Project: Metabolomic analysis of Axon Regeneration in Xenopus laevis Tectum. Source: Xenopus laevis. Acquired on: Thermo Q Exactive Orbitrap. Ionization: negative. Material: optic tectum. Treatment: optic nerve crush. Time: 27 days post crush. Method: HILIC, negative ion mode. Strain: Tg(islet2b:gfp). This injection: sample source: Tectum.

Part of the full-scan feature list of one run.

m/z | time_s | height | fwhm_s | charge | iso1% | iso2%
91.0257 | 185 | 1.8e3 | 7 | - | - | -
159.0066 | 185 | 9.8e2 | 8 | - | - | -
789.4825 | 186 | 2.2e3 | 23 | - | - | -
91.8758 | 186 | 1.3e3 | 19 | - | - | -
257.8194 | 188 | 9.7e3 | 8 | - | - | -
180.8990 | 188 | 7.4e3 | 4 | - | - | -
135.0302 | 188 | 7.0e3 | 8 | - | - | -
112.9881 | 188 | 1.4e3 | 18 | - | - | -
180.9724 | 190 | 2.9e4 | 7 | - | - | -
421.2271 | 190 | 1.9e4 | 13 | - | - | -
137.0082 | 190 | 1.5e4 | 12 | - | - | -
105.0182 | 190 | 1.4e4 | 5 | - | - | -
68.9944 | 190 | 1.2e4 | 14 | - | - | -
129.9748 | 190 | 1.0e4 | 12 | - | - | -
102.9557 | 190 | 9.3e3 | 4 | - | - | -
196.9465 | 190 | 6.9e3 | 8 | - | - | -
264.9347 | 190 | 5.4e3 | 12 | - | - | -
236.9846 | 190 | 2.2e3 | 10 | - | - | -
75.0075 | 190 | 1.4e3 | 12 | - | - | -
159.0655 | 190 | 9.0e2 | 13 | - | - | -
186.1031 | 192 | 1.4e4 | 21 | - | - | -
138.8592 | 192 | 8.7e3 | 15 | - | - | -
234.9875 | 192 | 6.6e3 | 12 | - | - | -
197.0312 | 192 | 4.9e3 | 8 | - | - | -
172.0835 | 192 | 4.4e3 | 16 | - | - | -
187.0023 | 192 | 3.2e3 | 9 | - | - | -
246.1249 | 192 | 2.8e3 | 16 | - | - | -
321.1030 | 192 | 2.6e3 | 15 | - | - | -
265.0193 | 192 | 2.2e3 | 13 | - | - | -
232.9318 | 192 | 2.2e3 | 16 | - | - | -
91.0109 | 192 | 1.9e3 | 6 | - | - | -
850.5615 | 192 | 1.5e3 | 8 | - | - | -
127.8963 | 192 | 1.4e3 | 9 | - | - | -
181.8993 | 192 | 1.4e3 | 7 | - | - | -
181.8368 | 192 | 1.1e3 | 9 | - | - | -
135.0748 | 192 | 1.1e3 | 14 | - | - | -
192.0509 | 192 | 1.1e3 | 7 | - | - | -
992.8590 | 192 | 1.1e3 | 5 | - | - | -
214.0215 | 194 | 5.1e3 | 17 | - | - | -
332.9223 | 194 | 4.0e3 | 12 | - | - | -
204.9437 | 194 | 3.0e3 | 22 | - | - | -
232.1091 | 194 | 3.0e3 | 9 | - | - | -
260.1407 | 194 | 2.9e3 | 8 | - | - | -
188.9326 | 194 | 2.1e3 | 14 | - | - | -
238.9316 | 194 | 2.1e3 | 21 | - | - | -
185.0216 | 194 | 1.9e3 | 9 | - | - | -
144.8931 | 194 | 1.4e3 | 13 | - | - | -
129.0183 | 194 | 1.3e3 | 19 | - | - | -
265.1482 | 194 | 1.3e3 | 14 | - | - | -
164.1016 | 194 | 1.2e3 | 10 | - | - | -
293.0896 | 194 | 1.2e3 | 12 | - | - | -
318.0873 | 194 | 1.2e3 | 18 | - | - | -
191.9310 | 194 | 1.1e3 | 9 | - | - | -
112.9822 | 196 | 3.6e3 | 13 | - | - | -
156.0559 | 196 | 3.3e3 | 7 | - | - | -
400.9096 | 196 | 1.8e3 | 13 | - | - | -
190.9279 | 198 | 3.0e4 | 15 | - | - | -
136.8609 | 198 | 1.9e4 | 18 | - | - | -
248.9606 | 198 | 1.8e4 | 13 | - | - | -
231.9315 | 198 | 1.7e4 | 12 | - | - | -
316.9481 | 198 | 7.9e3 | 17 | - | - | -
173.0844 | 198 | 6.8e3 | 18 | - | - | -
422.2305 | 198 | 4.9e3 | 15 | - | - | -
207.9183 | 198 | 1.2e3 | 16 | - | - | -
225.8972 | 198 | 1.2e3 | 16 | - | - | -
87.7180 | 200 | 1.8e3 | 9 | - | - | -
84.9499 | 201 | 3.6e4 | 4 | - | - | -
93.0067 | 201 | 2.1e4 | 4 | - | - | -
776.5457 | 201 | 1.8e3 | 13 | - | - | -
259.0012 | 201 | 7.5e2 | 8 | - | - | -
70.7175 | 203 | 5.8e2 | 9 | - | - | -
190.9279 | 204 | 1.9e4 | 5 | - | - | -
180.9724 | 204 | 1.8e4 | 4 | - | - | -
70.6324 | 205 | 7.7e2 | 10 | - | - | -
105.0182 | 206 | 8.9e3 | 4 | - | - | -
102.9556 | 206 | 3.4e3 | 5 | - | - | -
224.9827 | 207 | 1.8e3 | 8 | - | - | -
84.9894 | 207 | 1.6e3 | 18 | - | - | -
164.8353 | 208 | 1.6e4 | 7 | - | - | -
107.9927 | 209 | 3.6e4 | 3 | - | - | -
137.0082 | 209 | 1.9e4 | 3 | - | - | -
138.8591 | 209 | 1.3e4 | 3 | - | - | -
196.9465 | 209 | 8.4e3 | 8 | - | - | -
88.0028 | 209 | 6.8e3 | 4 | - | - | -
90.9937 | 209 | 5.7e3 | 5 | - | - | -
142.8957 | 209 | 5.6e3 | 16 | - | - | -
118.0135 | 209 | 4.8e3 | 5 | - | - | -
228.9940 | 209 | 4.2e3 | 9 | - | - | -
170.9435 | 209 | 3.7e3 | 5 | - | - | -
130.9556 | 209 | 3.7e3 | 8 | - | - | -
197.0312 | 209 | 3.4e3 | 6 | - | - | -
339.2002 | 209 | 2.7e3 | 6 | - | - | -
280.9087 | 209 | 2.2e3 | 10 | - | - | -
98.9056 | 209 | 2.2e3 | 17 | - | - | -
119.9929 | 209 | 1.9e3 | 6 | - | - | -
185.0217 | 209 | 1.4e3 | 5 | - | - | -
190.9280 | 210 | 3.5e4 | 5 | - | - | -
180.9725 | 210 | 3.3e4 | 6 | - | - | -
136.8610 | 210 | 2.9e4 | 8 | - | - | -
148.0065 | 210 | 2.5e4 | 5 | - | - | -
151.0253 | 210 | 2.4e4 | 6 | - | - | -
231.9316 | 210 | 2.1e4 | 5 | - | - | -
248.9606 | 210 | 1.8e4 | 6 | - | - | -
180.8990 | 210 | 1.6e4 | 4 | - | - | -
421.2272 | 210 | 1.6e4 | 6 | 1 | 26 | 9
214.1347 | 210 | 1.4e4 | 10 | 1 | 13 | -
172.8672 | 210 | 1.3e4 | 5 | - | - | -
68.9944 | 210 | 1.3e4 | 10 | - | - | -
186.1031 | 210 | 1.3e4 | 5 | 1 | 14 | -
155.8733 | 210 | 1.2e4 | 9 | - | - | -
200.1189 | 210 | 1.1e4 | 9 | 1 | 12 | -
129.9748 | 210 | 1.1e4 | 5 | - | - | -
189.8575 | 210 | 9.4e3 | 4 | - | - | -
165.0005 | 210 | 8.9e3 | 8 | - | - | -
186.0015 | 210 | 8.3e3 | 5 | 1 | 18 | -
173.0844 | 210 | 7.7e3 | 5 | - | - | -
115.0026 | 210 | 7.7e3 | 10 | - | - | -
316.9482 | 210 | 7.4e3 | 7 | - | - | -
381.1605 | 210 | 7.2e3 | 6 | - | - | -
264.9347 | 210 | 7.0e3 | 7 | - | - | -
157.8717 | 210 | 6.1e3 | 13 | - | - | -
267.9532 | 210 | 5.9e3 | 14 | - | - | -
325.1847 | 210 | 5.1e3 | 8 | - | - | -
384.9358 | 210 | 4.4e3 | 8 | - | - | -
249.9423 | 210 | 4.3e3 | 7 | - | - | -
211.0648 | 210 | 4.3e3 | 9 | - | - | -
328.1282 | 210 | 4.2e3 | 16 | - | - | -
182.0220 | 210 | 4.2e3 | 5 | - | - | -
178.8148 | 210 | 3.9e3 | 12 | - | - | -
332.9223 | 210 | 3.9e3 | 15 | - | - | -
118.9297 | 210 | 3.6e3 | 12 | - | - | -
114.0163 | 210 | 3.3e3 | 6 | - | - | -
300.0969 | 210 | 3.3e3 | 10 | - | - | -
117.0183 | 210 | 2.9e3 | 4 | - | - | -
232.1091 | 210 | 2.8e3 | 5 | - | - | -
192.0509 | 210 | 2.5e3 | 12 | - | - | -
804.5775 | 210 | 2.4e3 | 25 | - | - | -
235.9261 | 210 | 2.4e3 | 5 | - | - | -
167.9310 | 210 | 2.0e3 | 9 | - | - | -
400.9096 | 210 | 1.9e3 | 16 | - | - | -
152.9247 | 210 | 1.9e3 | 5 | - | - | -
287.0783 | 210 | 1.9e3 | 12 | - | - | -
265.1483 | 210 | 1.9e3 | 6 | - | - | -
145.9409 | 210 | 1.8e3 | 4 | - | - | -
87.7174 | 210 | 1.5e3 | 40 | - | - | -
120.9266 | 210 | 1.4e3 | 9 | - | - | -
229.9372 | 210 | 1.1e3 | 7 | - | - | -
87.7216 | 210 | 1.1e3 | 14 | - | - | -
227.7934 | 210 | 8.4e2 | 16 | - | - | -
193.8151 | 211 | 2.0e4 | 9 | - | - | -
255.8223 | 211 | 1.7e4 | 8 | - | - | -
138.8592 | 211 | 1.6e4 | 6 | - | - | -
189.9311 | 211 | 1.1e4 | 4 | - | - | -
146.9377 | 211 | 9.6e3 | 6 | - | - | -
135.9700 | 211 | 8.5e3 | 9 | - | - | -
123.9010 | 211 | 8.3e3 | 9 | - | - | -
182.8961 | 211 | 6.5e3 | 13 | - | - | -
245.9474 | 211 | 6.3e3 | 5 | - | - | -
126.8800 | 211 | 4.5e3 | 14 | - | - | -
126.9349 | 211 | 4.4e3 | 9 | - | - | -
179.9022 | 211 | 4.2e3 | 8 | - | - | -
298.0966 | 211 | 3.3e3 | 14 | - | - | -
125.8992 | 211 | 3.2e3 | 8 | - | - | -
156.0559 | 211 | 3.1e3 | 6 | - | - | -
128.8771 | 211 | 2.6e3 | 10 | - | - | -
172.9406 | 211 | 2.1e3 | 39 | - | - | -
135.0749 | 211 | 1.9e3 | 7 | - | - | -
314.1126 | 212 | 3.2e3 | 16 | - | - | -
336.0781 | 212 | 2.9e3 | 30 | - | - | -
284.0812 | 212 | 2.6e3 | 15 | - | - | -
520.9108 | 212 | 1.8e3 | 9 | - | - | -
197.8021 | 212 | 1.8e3 | 9 | - | - | -
194.9149 | 212 | 1.6e3 | 9 | - | - | -
118.0036 | 212 | 1.6e3 | 12 | - | - | -
153.9913 | 212 | 1.5e3 | 6 | - | - | -
148.9514 | 212 | 1.4e3 | 10 | - | - | -
348.8961 | 212 | 1.3e3 | 10 | - | - | -
164.1017 | 212 | 1.3e3 | 9 | - | - | -
224.8268 | 212 | 1.2e3 | 14 | - | - | -
127.8963 | 212 | 1.0e3 | 7 | - | - | -
789.4384 | 213 | 1.9e3 | 21 | - | - | -
110.9989 | 213 | 1.1e3 | 22 | - | - | -
187.8604 | 215 | 3.6e4 | 4 | - | - | -
93.0067 | 215 | 2.9e4 | 4 | - | - | -
105.0182 | 215 | 2.5e4 | 4 | - | - | -
107.9927 | 215 | 2.4e4 | 4 | - | - | -
189.8576 | 215 | 2.2e4 | 6 | - | - | -
236.0870 | 215 | 1.1e4 | 14 | - | - | -
189.9310 | 215 | 1.1e4 | 6 | - | - | -
204.9438 | 215 | 5.6e3 | 10 | - | - | -
307.9609 | 215 | 5.1e3 | 4 | - | - | -
386.0750 | 215 | 5.0e3 | 14 | - | - | -
383.1576 | 215 | 4.9e3 | 7 | - | - | -
155.9697 | 215 | 4.4e3 | 13 | - | - | -
176.8167 | 215 | 3.8e3 | 16 | - | - | -
87.7166 | 215 | 3.2e3 | 9 | - | - | -
270.0655 | 215 | 3.0e3 | 12 | - | - | -
185.8652 | 215 | 2.8e3 | 10 | - | - | -
171.8704 | 215 | 2.6e3 | 12 | - | - | -
135.0038 | 215 | 2.4e3 | 10 | - | - | -
191.0000 | 215 | 2.1e3 | 15 | - | - | -
167.8360 | 215 | 2.1e3 | 32 | - | - | -
159.8444 | 215 | 1.9e3 | 8 | - | - | -
105.9593 | 215 | 1.8e3 | 20 | - | - | -
238.8582 | 215 | 1.7e3 | 9 | - | - | -
223.8494 | 215 | 1.7e3 | 9 | - | - | -
140.9852 | 215 | 1.6e3 | 13 | - | - | -
224.0772 | 215 | 1.6e3 | 23 | - | - | -
259.9632 | 215 | 1.6e3 | 9 | - | - | -
182.8995 | 215 | 1.6e3 | 14 | - | - | -
87.7148 | 215 | 1.5e3 | 13 | - | - | -
202.8021 | 215 | 1.5e3 | 9 | - | - | -
224.8033 | 215 | 1.5e3 | 12 | - | - | -
222.8297 | 215 | 1.4e3 | 10 | - | - | -
180.8121 | 215 | 1.3e3 | 15 | - | - | -
135.0190 | 215 | 1.2e3 | 6 | - | - | -
178.9767 | 216 | 1.3e4 | 16 | - | - | -
352.0730 | 216 | 4.8e3 | 13 | - | - | -
189.8575 | 218 | 2.5e4 | 4 | - | - | -
193.8151 | 218 | 2.2e4 | 16 | - | - | -
257.8194 | 218 | 1.7e4 | 14 | - | - | -
160.8428 | 218 | 1.3e4 | 5 | - | - | -
91.0010 | 218 | 9.9e3 | 4 | - | - | -
196.8109 | 218 | 8.9e3 | 21 | - | - | -
161.8417 | 218 | 6.5e3 | 7 | - | - | -
259.8164 | 218 | 5.5e3 | 13 | - | - | -
203.7987 | 218 | 5.3e3 | 4 | - | - | -
104.9527 | 218 | 3.7e3 | 7 | - | - | -
168.9886 | 218 | 3.4e3 | 37 | - | - | -
219.8551 | 218 | 3.4e3 | 6 | - | - | -
119.9459 | 218 | 3.4e3 | 10 | - | - | -
238.9317 | 218 | 2.3e3 | 13 | - | - | -
382.1639 | 218 | 2.1e3 | 13 | - | - | -
127.0003 | 218 | 2.1e3 | 12 | - | - | -
144.8929 | 218 | 1.9e3 | 24 | - | - | -
180.9887 | 218 | 1.4e3 | 19 | - | - | -
164.8992 | 218 | 1.4e3 | 9 | - | - | -
179.8409 | 218 | 1.4e3 | 17 | - | - | -
221.8003 | 220 | 8.3e3 | 14 | - | - | -
226.9783 | 220 | 1.7e3 | 30 | - | - | -
148.9517 | 221 | 1.5e3 | 7 | - | - | -
87.7180 | 222 | 1.6e3 | 28 | - | - | -
207.9182 | 222 | 1.3e3 | 21 | - | - | -
259.0012 | 222 | 9.7e2 | 9 | - | - | -
169.8329 | 223 | 2.5e3 | 9 | - | - | -
190.9279 | 225 | 3.3e4 | 7 | - | - | -
180.9724 | 225 | 2.7e4 | 5 | - | - | -
128.9586 | 225 | 2.6e4 | 5 | - | - | -
207.8364 | 225 | 2.1e4 | 8 | - | - | -
205.8393 | 225 | 1.9e4 | 13 | - | - | -
180.8990 | 225 | 1.7e4 | 5 | - | - | -
421.2272 | 225 | 1.3e4 | 4 | - | - | -
189.9310 | 225 | 1.0e4 | 10 | - | - | -
135.9700 | 225 | 7.3e3 | 8 | - | - | -
209.8334 | 225 | 6.7e3 | 13 | - | - | -
129.9748 | 225 | 6.6e3 | 7 | - | - | -
196.9465 | 225 | 5.5e3 | 13 | - | - | -
219.8551 | 225 | 5.2e3 | 6 | - | - | -
221.8522 | 225 | 5.0e3 | 5 | - | - | -
126.8800 | 225 | 3.6e3 | 8 | - | - | -
311.1691 | 225 | 2.5e3 | 10 | - | - | -
500.2790 | 225 | 2.2e3 | 12 | - | - | -
87.7192 | 225 | 2.0e3 | 22 | - | - | -
179.8620 | 225 | 1.8e3 | 15 | - | - | -
157.8622 | 225 | 1.7e3 | 19 | - | - | -
241.7579 | 225 | 1.7e3 | 17 | - | - | -
225.8972 | 225 | 1.4e3 | 21 | - | - | -
141.8671 | 225 | 1.3e3 | 6 | - | - | -
258.0467 | 226 | 2.6e4 | 13 | 1 | 14 | -
158.8459 | 226 | 2.1e4 | 12 | - | - | -
257.8193 | 226 | 1.8e4 | 12 | - | - | -
255.8222 | 226 | 1.7e4 | 12 | - | - | -
105.0182 | 226 | 1.2e4 | 4 | - | - | -
68.9944 | 226 | 1.2e4 | 19 | - | - | -
144.9909 | 226 | 9.3e3 | 31 | - | - | -
151.0253 | 226 | 7.3e3 | 6 | - | - | -
219.0966 | 226 | 7.1e3 | 13 | - | - | -
173.0844 | 226 | 5.0e3 | 13 | - | - | -
300.0969 | 226 | 3.6e3 | 8 | - | - | -
524.2787 | 226 | 3.5e3 | 12 | - | - | -
267.9531 | 226 | 3.0e3 | 12 | - | - | -
214.8796 | 226 | 1.7e3 | 6 | - | - | -
236.0807 | 226 | 1.4e3 | 9 | - | - | -
321.1029 | 226 | 1.4e3 | 10 | - | - | -
245.9889 | 226 | 1.1e3 | 14 | - | - | -
243.7552 | 226 | 9.7e2 | 10 | - | - | -
384.9358 | 228 | 4.1e3 | 19 | - | - | -
177.8649 | 228 | 2.4e3 | 32 | - | - | -
209.0614 | 228 | 1.3e3 | 22 | - | - | -
309.9587 | 228 | 1.2e3 | 4 | - | - | -
259.8164 | 229 | 5.8e3 | 10 | - | - | -
87.7224 | 229 | 1.4e3 | 10 | - | - | -
91.8758 | 229 | 1.3e3 | 18 | - | - | -
170.8719 | 229 | 1.1e3 | 19 | - | - | -
91.0026 | 231 | 1.9e4 | 5 | - | - | -
91.0022 | 231 | 1.2e4 | 5 | - | - | -
88.0028 | 231 | 3.8e3 | 13 | - | - | -
91.0255 | 231 | 2.4e3 | 14 | - | - | -
249.0994 | 231 | 1.9e3 | 29 | - | - | -
194.9238 | 231 | 1.3e3 | 12 | - | - | -
89.0232 | 231 | 1.3e3 | 14 | - | - | -
190.9279 | 233 | 3.5e4 | 8 | - | - | -
136.8610 | 233 | 2.6e4 | 13 | - | - | -
128.9586 | 233 | 2.0e4 | 9 | - | - | -
421.2270 | 233 | 1.1e4 | 4 | - | - | -
166.8324 | 233 | 1.0e4 | 8 | - | - | -
161.8417 | 233 | 1.0e4 | 4 | - | - | -
146.9377 | 233 | 6.9e3 | 4 | - | - | -
126.8800 | 233 | 5.3e3 | 5 | - | - | -
204.9437 | 233 | 5.3e3 | 4 | - | - | -
191.8546 | 233 | 4.5e3 | 15 | - | - | -
136.9088 | 233 | 3.9e3 | 17 | - | - | -
225.7957 | 233 | 3.8e3 | 5 | - | - | -
245.9474 | 233 | 3.4e3 | 14 | - | - | -
127.0002 | 233 | 2.1e3 | 29 | - | - | -
167.9310 | 233 | 2.0e3 | 12 | - | - | -
789.4869 | 233 | 1.9e3 | 8 | - | - | -
87.7214 | 233 | 1.8e3 | 7 | - | - | -
194.9148 | 233 | 1.6e3 | 8 | - | - | -
118.0036 | 233 | 8.0e2 | 4 | - | - | -
189.8575 | 234 | 2.7e4 | 5 | - | - | -
248.9606 | 234 | 1.7e4 | 14 | - | - | -
316.9481 | 234 | 8.0e3 | 13 | - | - | -
221.8003 | 234 | 7.0e3 | 8 | - | - | -
223.7984 | 234 | 5.8e3 | 32 | - | - | -
305.9635 | 234 | 4.1e3 | 14 | - | - | -
157.8702 | 234 | 3.6e3 | 29 | - | - | -
118.9297 | 234 | 3.2e3 | 9 | - | - | -
119.9459 | 234 | 2.2e3 | 8 | - | - | -
566.3467 | 234 | 1.9e3 | 10 | - | - | -
187.1065 | 234 | 1.0e3 | 10 | - | - | -
131.0348 | 234 | 9.9e2 | 19 | - | - | -
789.4515 | 235 | 1.8e3 | 6 | - | - | -
148.9512 | 236 | 8.9e2 | 6 | - | - | -
84.9499 | 237 | 3.6e4 | 3 | - | - | -
187.8605 | 237 | 2.1e4 | 12 | - | - | -
102.9556 | 237 | 8.9e3 | 4 | - | - | -
184.8859 | 237 | 2.3e3 | 15 | - | - | -
94.9893 | 237 | 1.0e3 | 10 | - | - | -
70.6178 | 237 | 6.3e2 | 16 | - | - | -
128.9585 | 239 | 1.7e4 | 3 | - | - | -
87.7167 | 239 | 1.7e3 | 31 | - | - | -
131.9904 | 240 | 2.1e3 | 7 | - | - | -
87.7128 | 241 | 6.6e2 | 10 | - | - | -
87.7139 | 243 | 9.8e2 | 9 | - | - | -
189.9310 | 244 | 3.4e4 | 4 | - | - | -
158.8459 | 244 | 2.8e4 | 4 | - | - | -
235.0482 | 244 | 1.4e4 | 6 | - | - | -
155.8733 | 244 | 1.3e4 | 6 | - | - | -
421.2272 | 244 | 1.2e4 | 6 | - | - | -
146.9377 | 244 | 1.2e4 | 6 | - | - | -
245.0771 | 244 | 1.1e4 | 6 | - | - | -
158.9777 | 244 | 1.0e4 | 7 | - | - | -
255.1060 | 244 | 9.1e3 | 6 | - | - | -
275.0017 | 244 | 8.6e3 | 6 | - | - | -
322.9863 | 244 | 8.1e3 | 4 | - | - | -
320.9892 | 244 | 7.8e3 | 4 | - | - | -
381.1605 | 244 | 7.5e3 | 9 | - | - | -
129.9748 | 244 | 6.8e3 | 8 | - | - | -
181.8992 | 244 | 6.5e3 | 7 | - | - | -
219.0966 | 244 | 6.4e3 | 4 | - | - | -
128.8770 | 244 | 5.9e3 | 12 | - | - | -
118.9297 | 244 | 5.9e3 | 7 | - | - | -
150.0512 | 244 | 5.7e3 | 6 | - | - | -
151.0253 | 244 | 5.7e3 | 5 | - | - | -
257.0530 | 244 | 5.3e3 | 6 | - | - | -
283.0333 | 244 | 5.2e3 | 6 | - | - | -
258.9160 | 244 | 5.1e3 | 6 | - | - | -
140.0222 | 244 | 5.1e3 | 3 | - | - | -
211.0648 | 244 | 4.8e3 | 6 | - | - | -
188.9326 | 244 | 4.5e3 | 6 | - | - | -
368.9739 | 244 | 4.4e3 | 3 | - | - | -
177.9785 | 244 | 4.3e3 | 6 | - | - | -
370.9712 | 244 | 4.1e3 | 12 | - | - | -
157.0126 | 244 | 4.0e3 | 6 | - | - | -
285.0303 | 244 | 3.7e3 | 7 | - | - | -
235.9261 | 244 | 3.6e3 | 7 | - | - | -
300.0234 | 244 | 3.5e3 | 6 | - | - | -
182.0220 | 244 | 3.5e3 | 5 | - | - | -
125.8981 | 244 | 3.3e3 | 5 | - | - | -
203.9468 | 244 | 3.1e3 | 7 | - | - | -
324.9833 | 244 | 2.5e3 | 7 | - | - | -
247.8901 | 244 | 2.5e3 | 28 | - | - | -
179.9756 | 244 | 2.4e3 | 6 | - | - | -
197.8894 | 244 | 2.2e3 | 18 | - | - | -
120.9267 | 244 | 1.6e3 | 7 | - | - | -
208.0103 | 244 | 1.3e3 | 14 | - | - | -
264.9346 | 246 | 6.2e3 | 6 | - | - | -
198.8077 | 246 | 3.7e3 | 3 | - | - | -
119.9459 | 246 | 3.3e3 | 13 | - | - | -
265.8511 | 246 | 2.5e3 | 5 | - | - | -
168.8748 | 246 | 2.3e3 | 12 | - | - | -
249.9421 | 246 | 1.8e3 | 5 | - | - | -
303.0360 | 246 | 1.2e3 | 7 | - | - | -
210.0614 | 247 | 3.3e4 | 3 | - | - | -
180.8990 | 247 | 2.9e4 | 7 | - | - | -
187.8605 | 247 | 2.5e4 | 4 | - | - | -
166.8324 | 247 | 2.3e4 | 4 | - | - | -
225.0193 | 247 | 2.2e4 | 4 | - | - | -
248.9606 | 247 | 2.1e4 | 7 | - | - | -
